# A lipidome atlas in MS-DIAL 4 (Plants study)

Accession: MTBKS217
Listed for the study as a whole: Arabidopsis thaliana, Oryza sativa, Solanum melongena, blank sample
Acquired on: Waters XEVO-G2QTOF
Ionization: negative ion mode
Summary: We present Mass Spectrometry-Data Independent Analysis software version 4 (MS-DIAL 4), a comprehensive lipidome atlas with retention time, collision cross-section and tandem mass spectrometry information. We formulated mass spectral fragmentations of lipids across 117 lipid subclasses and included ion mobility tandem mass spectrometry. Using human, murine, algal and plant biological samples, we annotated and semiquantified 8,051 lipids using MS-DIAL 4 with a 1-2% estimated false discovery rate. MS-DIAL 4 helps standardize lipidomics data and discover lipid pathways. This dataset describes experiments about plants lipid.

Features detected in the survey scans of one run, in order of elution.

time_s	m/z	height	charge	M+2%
484	973.7932	5.3e2	-	-
484	106.0416	5.2e2	-	-
484	142.8800	3.7e2	-	-
484	107.0243	2.7e2	-	-
484	962.7610	4.1e2	1	-
484	485.2796	3.0e2	-	-
485	187.9422	4.9e2	-	-
485	257.8204	3.5e2	-	-
485	137.0088	3.2e2	-	-
485	756.4491	2.5e2	-	-
485	697.4713	5.0e2	-	-
485	691.4358	3.2e2	-	-
485	1117.8850	2.8e2	-	-
485	180.8379	6.3e2	-	-
485	134.0353	4.0e2	-	-
485	195.8106	3.5e2	-	-
485	193.8551	3.0e2	-	-
486	197.8065	4.1e2	-	-
486	696.4794	4.9e2	-	-
486	110.0364	3.0e2	-	-
486	961.7596	3.9e2	-	-
486	136.0532	2.5e2	-	-
486	245.9483	4.4e2	-	-
486	148.0519	3.7e2	-	-
487	125.0366	3.4e2	-	-
487	124.0516	5.4e2	-	-
487	691.4444	3.4e2	-	-
487	732.4393	2.8e2	-	-
488	195.8122	3.8e2	-	-
488	255.8206	3.6e2	-	-
488	756.4444	2.5e2	-	-
488	146.9680	2.5e2	-	-
488	136.0533	4.8e2	-	-
488	937.5221	3.2e2	-	-
488	485.2835	2.6e2	-	-
489	144.9233	4.2e2	-	-
489	673.4725	3.5e2	-	-
489	197.8101	2.8e2	-	-
489	187.9403	4.8e2	-	-
489	150.0669	3.9e2	-	-
489	158.8905	2.9e2	-	-
489	134.0380	2.5e2	-	-
490	670.4505	3.1e2	-	-
490	973.7789	4.1e2	-	-
490	691.4271	3.8e2	-	-
490	162.8926	3.1e2	-	-
490	102.9322	5.3e2	-	-
490	778.7331	3.1e2	-	-
490	951.5155	2.8e2	-	-
490	972.8002	5.7e2	-	-
490	255.8174	3.1e2	-	-
491	983.7954	3.4e2	-	-
491	697.4778	6.1e2	-	-
491	101.9334	5.0e2	-	-
491	673.4911	3.0e2	-	-
491	197.8041	2.8e2	-	-
491	937.5443	3.8e2	-	-
492	973.7940	3.1e2	-	-
492	112.9852	2.5e2	-	-
492	257.8196	3.6e2	-	-
492	107.0258	2.8e2	-	-
492	134.0333	2.4e2	-	-
493	245.9470	2.6e2	-	-
493	159.9751	7.0e2	-	-
493	670.4533	4.6e2	-	-
493	142.8820	3.8e2	-	-
494	127.0539	3.4e2	-	-
494	938.5476	3.3e2	-	-
494	137.0073	2.5e2	-	-
494	937.5326	3.9e2	-	-
494	673.4828	2.8e2	-	-
494	985.7940	2.5e2	-	-
495	106.0397	5.7e2	-	-
495	794.6052	3.8e2	-	-
495	257.8199	3.3e2	-	-
496	231.9299	4.6e2	-	-
496	769.4338	4.1e2	-	-
496	697.4707	3.8e2	-	-
496	938.5347	3.1e2	-	-
496	187.9460	2.9e2	-	-
496	107.0227	2.5e2	-	-
496	125.0354	2.9e2	-	-
496	219.8434	3.7e2	-	-
496	159.8934	3.3e2	-	-
497	197.8084	6.1e2	-	-
497	322.7159	2.4e2	-	-
497	144.9228	3.7e2	-	-
497	697.4889	5.6e2	-	-
497	142.8848	4.1e2	-	-
498	195.8104	3.6e2	-	-
498	485.2811	2.7e2	-	-
498	134.0372	4.2e2	-	-
498	1121.8762	3.3e2	-	-
498	693.4411	5.9e2	-	-
498	986.8085	5.8e2	-	-
498	224.8961	3.6e2	-	-
498	127.0487	2.8e2	-	-
498	201.9554	2.7e2	-	-
499	197.8053	4.7e2	-	-
499	110.0429	2.8e2	-	-
499	123.0569	5.5e2	-	-
499	148.0510	4.1e2	-	-
499	694.4595	3.3e2	-	-
499	937.5311	2.4e2	-	-
500	142.8838	4.8e2	-	-
500	110.0368	3.9e2	-	-
500	221.8395	2.8e2	-	-
500	245.9484	2.8e2	-	-
501	187.9420	6.4e2	-	-
501	124.0510	4.9e2	-	-
501	150.0664	2.7e2	-	-
502	670.4469	3.4e2	-	-
502	255.8233	5.0e2	-	-
502	673.4811	3.9e2	-	-
502	137.0337	3.0e2	-	-
502	146.9648	3.5e2	-	-
502	219.8467	2.5e2	-	-
503	101.9342	6.4e2	-	-
503	770.7216	3.0e2	-	-
503	221.8426	3.5e2	-	-
503	120.0560	2.6e2	-	-
504	672.4676	6.2e2	-	-
504	106.0410	5.1e2	-	-
504	144.9231	3.5e2	-	-
504	134.0350	2.7e2	-	-
504	102.9323	2.7e2	-	-
504	781.7460	3.8e2	-	-
504	199.8032	2.6e2	-	-
504	110.0354	4.6e2	-	-
504	670.4510	3.9e2	-	-
504	694.4531	3.1e2	-	-
505	780.7430	7.0e2	-	-
505	697.4847	5.6e2	-	-
505	142.8814	3.5e2	-	-
505	123.0536	5.7e2	-	-
505	204.9417	2.4e2	-	-
506	245.9465	2.9e2	-	-
506	693.4439	6.5e2	-	-
506	245.9518	2.8e2	-	-
506	791.4145	2.4e2	-	-
506	670.4587	3.8e2	-	-
507	160.9739	2.4e2	-	-
507	136.0532	3.0e2	-	-
507	322.7174	2.7e2	-	-
507	112.9817	3.9e2	-	-
507	231.9357	3.8e2	-	-
507	144.9263	3.2e2	-	-
508	162.8920	2.6e2	-	-
508	780.7439	4.2e2	-	-
508	187.9400	2.8e2	-	-
508	144.9226	4.6e2	-	-
508	694.4560	3.8e2	-	-
508	197.8042	2.8e2	-	-
508	754.4355	2.7e2	-	-
508	160.8922	2.5e2	-	-
509	144.8806	6.3e2	-	-
509	739.4473	2.4e2	-	-
509	136.0507	5.1e2	-	-
509	156.9781	3.7e2	-	-
509	729.4161	3.0e2	-	-
509	110.0309	2.6e2	-	-
509	673.4748	2.5e2	-	-
509	197.8105	4.2e2	-	-
509	123.0565	2.9e2	-	-
510	255.8237	3.6e2	-	-
510	698.4832	2.6e2	-	-
510	150.0673	3.2e2	-	-
510	320.7215	2.8e2	-	-
511	937.5445	3.8e2	-	-
511	124.0534	4.1e2	-	-
511	672.4790	4.0e2	-	-
511	139.0527	3.3e2	-	-
511	137.0083	4.3e2	-	-
511	245.9468	3.3e2	-	-
512	999.8227	5.8e2	-	-
512	937.5290	6.0e2	-	-
512	123.0541	2.9e2	-	-
512	101.9340	4.9e2	-	-
512	758.4626	2.4e2	-	-
513	1000.8300	3.2e2	-	-
513	257.8229	2.9e2	-	-
513	197.8056	2.6e2	-	-
513	187.9420	4.1e2	-	-
513	219.8424	3.5e2	-	-
513	137.0070	4.0e2	-	-
513	693.4508	7.1e2	-	-
513	672.4683	6.2e2	-	-
513	127.0501	3.8e2	-	-
513	201.9572	3.4e2	-	-
513	142.8827	3.2e2	-	-
514	691.4277	2.4e2	-	-
514	245.9422	3.3e2	-	-
515	106.0411	5.0e2	-	-
515	673.4698	3.8e2	-	-
515	231.9329	3.8e2	-	-
515	142.8811	3.1e2	-	-
515	112.9851	3.0e2	-	-
515	670.4551	4.2e2	-	-
515	136.0526	3.8e2	-	-
515	197.8067	3.1e2	-	-
